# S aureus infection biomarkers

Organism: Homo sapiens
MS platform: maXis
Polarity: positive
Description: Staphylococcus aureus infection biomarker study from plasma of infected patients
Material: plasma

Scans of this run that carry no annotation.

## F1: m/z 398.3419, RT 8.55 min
strong (>30%): 184.070
medium (5-30%): 115.965 124.995 133.970 167.996 185.070 194.995 262.250 264.268 274.001 379.308
weak (<5%): 138.125 192.165

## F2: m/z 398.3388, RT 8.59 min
strong (>30%): 184.071
medium (5-30%): 124.998 174.005 185.073 222.967 264.265 389.216
weak (<5%): 86.098 166.063 167.050 212.025

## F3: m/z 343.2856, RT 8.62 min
strong (>30%): 184.073 264.268
medium (5-30%): 104.105 124.997 131.084 184.028 185.074 236.242 265.273
weak (<5%): 187.148 266.845

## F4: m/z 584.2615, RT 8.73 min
strong (>30%): 299.139
medium (5-30%): 286.131 300.144
weak (<5%): 227.119 287.133 301.152

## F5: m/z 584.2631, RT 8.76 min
strong (>30%): 299.137
medium (5-30%): 286.131 300.140
weak (<5%): 287.134

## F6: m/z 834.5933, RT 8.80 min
strong (>30%): 184.072 236.236
medium (5-30%): 146.980 237.240 254.247 264.266 282.276 492.477 493.480 629.549 650.586 651.530 652.537 652.596 774.577 775.522 776.590 834.597

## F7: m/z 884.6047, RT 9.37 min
strong (>30%): 884.613
medium (5-30%): 133.083 147.044 184.073 185.076 267.008 283.017 283.997 299.064 627.518
weak (<5%): 104.109 189.090 203.179 221.132 225.039 266.984 341.253 625.507

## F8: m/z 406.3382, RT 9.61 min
strong (>30%): 184.072
medium (5-30%): 124.999 185.071 262.249 264.266
weak (<5%): 263.252 265.273

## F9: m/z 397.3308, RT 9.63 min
strong (>30%): 184.072 340.353 394.347 395.347
medium (5-30%): 134.095 135.095 262.249 264.265 323.258
weak (<5%): 93.071 98.982 324.265 395.280

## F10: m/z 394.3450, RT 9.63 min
strong (>30%): 394.344
medium (5-30%): 134.097 184.071
weak (<5%): 86.094 124.995 135.100 149.026 150.031 185.079 262.246 263.249 264.265 322.244 323.265 324.254

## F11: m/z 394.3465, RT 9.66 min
strong (>30%): 394.345
medium (5-30%): 134.097 184.073 262.252 264.271
weak (<5%): 149.024 185.075 263.248 323.268 355.242 356.253 379.326

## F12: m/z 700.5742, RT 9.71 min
strong (>30%): 184.070 264.266
medium (5-30%): 185.075 265.271 282.269
weak (<5%): 124.999 252.269

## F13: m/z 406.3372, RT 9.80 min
strong (>30%): 184.073
medium (5-30%): 125.001 185.073 262.255 264.268
weak (<5%): 265.280

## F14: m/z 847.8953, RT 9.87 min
strong (>30%): 184.072
medium (5-30%): 145.049 145.069 147.048 148.043 177.110 189.096 191.073 225.043 239.099 283.176 300.049 305.982 355.074 454.257
weak (<5%): 595.447

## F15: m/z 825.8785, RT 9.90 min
strong (>30%): 184.073
medium (5-30%): 145.066 147.045 166.090 177.116 185.078 191.077 221.139 239.096 305.985 768.461 825.873
weak (<5%): 189.096

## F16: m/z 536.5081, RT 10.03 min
strong (>30%): 262.251 282.278
medium (5-30%): 250.251 263.252 264.257 280.260 281.289 299.299
weak (<5%): 363.168 533.369

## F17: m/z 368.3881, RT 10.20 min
strong (>30%): 368.387
medium (5-30%): 95.078 107.083 114.090 147.118 149.132 159.113 175.144 203.176 350.374
weak (<5%): 256.262

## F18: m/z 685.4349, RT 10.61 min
strong (>30%): 685.436
weak (<5%): 685.281 685.578

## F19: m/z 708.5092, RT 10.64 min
strong (>30%): 495.263 496.274 551.329 552.332 607.393 663.456
medium (5-30%): 439.206 440.207 495.205 553.323 608.398 609.394 664.446 665.462
weak (<5%): 497.277

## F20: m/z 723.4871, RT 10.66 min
strong (>30%): 495.267 551.334 607.395 663.459 685.443
medium (5-30%): 439.203 496.273 552.337 608.402 664.461 686.443
weak (<5%): 440.220 609.405

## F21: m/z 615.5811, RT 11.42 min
strong (>30%): 615.581
weak (<5%): 217.103 238.068

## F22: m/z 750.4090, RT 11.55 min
strong (>30%): 709.381 710.385 711.383
medium (5-30%): 653.311 693.363 711.297 712.384
weak (<5%): 712.291

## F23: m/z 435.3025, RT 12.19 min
strong (>30%): 184.073
medium (5-30%): 124.999 185.075 256.002 262.253 264.267 273.999

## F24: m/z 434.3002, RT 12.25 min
strong (>30%): 184.071 256.001
medium (5-30%): 86.096 124.999 163.012 185.078 198.966 214.940 237.990 250.946 254.005 262.249 264.266 265.268 274.006 339.216
weak (<5%): 107.084 257.005
